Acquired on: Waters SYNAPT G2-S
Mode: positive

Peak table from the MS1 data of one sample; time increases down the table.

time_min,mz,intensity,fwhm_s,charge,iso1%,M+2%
18.50,357.807,2.5e2,50,-,-,-
18.50,350.824,2.2e2,17,-,-,-
18.50,258.885,2.2e2,27,-,-,-
18.50,483.787,1.7e2,27,-,-,-
18.55,308.870,6.8e2,23,-,-,-
18.55,477.781,3.1e2,81,-,-,-
18.55,463.774,2.9e2,28,-,-,-
18.55,411.791,2.6e2,48,-,-,-
18.55,489.739,1.6e2,53,-,-,-
18.55,407.780,1.4e2,28,-,-,-
18.61,461.775,3.1e2,76,-,-,-
18.61,360.880,3.0e2,32,-,-,-
18.61,407.791,2.8e2,96,-,-,-
18.61,387.833,2.5e2,27,-,-,-
18.61,508.745,1.7e2,38,-,-,-
18.63,318.855,5.4e2,87,-,-,-
18.63,664.172,4.3e2,43,-,-,-
18.63,429.769,3.3e2,37,-,-,-
18.63,355.071,2.5e2,27,-,-,-
18.63,467.786,2.5e2,24,-,-,-
18.63,364.826,2.3e2,69,-,-,-
18.63,524.747,2.2e2,66,-,-,-
18.63,449.784,2.0e2,19,-,-,-
18.63,336.854,1.8e2,37,-,-,-
18.63,503.768,1.6e2,58,-,-,-
18.63,431.779,1.4e2,25,-,-,-
18.71,329.845,9.3e2,92,-,-,-
18.71,335.863,7.2e2,42,-,-,-
18.71,369.838,3.8e2,46,-,-,-
18.71,434.781,3.3e2,28,-,-,-
18.71,424.893,3.2e2,41,-,-,-
18.71,324.837,2.6e2,27,-,-,-
18.71,385.802,2.3e2,27,-,-,-
18.71,428.758,1.5e2,23,-,-,-
18.71,458.769,1.3e2,27,-,-,-
18.76,419.781,4.9e2,27,-,-,-
18.76,397.793,3.4e2,71,-,-,-
18.76,454.793,2.2e2,27,-,-,-
18.76,486.754,2.2e2,22,-,-,-
18.76,508.102,2.2e2,30,-,-,-
18.76,388.830,1.3e2,19,-,-,-
18.82,309.863,4.3e2,37,-,-,-
18.82,401.801,3.5e2,21,-,-,-
18.82,389.783,2.6e2,82,-,-,-
18.82,367.800,1.9e2,14,-,-,-
18.82,351.833,1.7e2,28,-,-,-
18.89,405.847,3.3e2,37,-,-,-
18.89,408.787,2.9e2,54,-,-,-
18.89,501.759,2.6e2,129,-,-,-
18.89,319.850,2.2e2,31,-,-,-
18.89,370.844,1.8e2,37,-,-,-
18.89,477.790,1.7e2,33,-,-,-
18.89,459.762,1.4e2,27,-,-,-
18.94,352.831,3.1e2,72,-,-,-
18.94,428.873,2.7e2,24,-,-,-
18.94,457.769,2.5e2,26,-,-,-
18.94,409.788,2.5e2,40,-,-,-
18.94,467.800,2.1e2,38,-,-,-
18.94,384.852,2.0e2,43,-,-,-
18.94,372.836,1.9e2,30,-,-,-
18.94,501.727,1.8e2,24,-,-,-
18.94,310.868,1.6e2,34,-,-,-
18.94,151.922,1.5e2,16,-,-,-
18.97,552.758,3.4e2,60,-,-,-
18.97,392.810,3.1e2,34,-,-,-
18.97,270.904,2.3e2,87,-,-,-
19.05,339.838,4.7e2,45,-,-,-
19.05,396.789,4.4e2,82,-,-,-
19.05,282.907,3.8e2,21,-,-,-
19.05,470.798,3.2e2,87,-,-,-
19.05,417.774,2.6e2,40,-,-,-
19.05,349.819,1.8e2,43,-,-,-
19.11,347.820,4.1e2,27,-,-,-
19.11,386.802,2.9e2,37,-,-,-
19.11,477.779,2.7e2,42,-,-,-
19.11,354.872,2.7e2,12,-,-,-
19.11,375.853,2.6e2,53,-,-,-
19.11,370.051,1.8e2,20,-,-,-
19.16,347.854,3.8e2,67,-,-,-
19.16,428.039,3.8e2,42,-,-,-
19.16,494.783,1.1e2,20,-,-,-
19.22,441.787,3.0e2,37,-,-,-
19.22,531.760,2.1e2,61,-,-,-
19.22,468.755,1.9e2,42,-,-,-
19.25,367.832,1.0e3,42,1,22,-
19.25,339.828,4.1e2,57,-,-,-
19.25,308.865,3.8e2,42,-,-,-
19.25,389.814,3.7e2,32,-,-,-
19.25,437.823,2.8e2,26,-,-,-
19.25,441.298,2.5e2,109,-,-,-
19.25,475.809,2.4e2,16,-,-,-
19.25,309.852,1.9e2,30,-,-,-
19.25,400.810,1.8e2,42,-,-,-
19.25,463.818,1.5e2,26,-,-,-
19.25,350.824,1.2e2,28,-,-,-
19.32,317.818,2.5e2,60,-,-,-
19.32,538.276,2.2e2,25,-,-,-
19.32,445.806,2.1e2,30,-,-,-
19.32,414.765,2.1e2,32,-,-,-
19.32,499.760,2.0e2,17,-,-,-
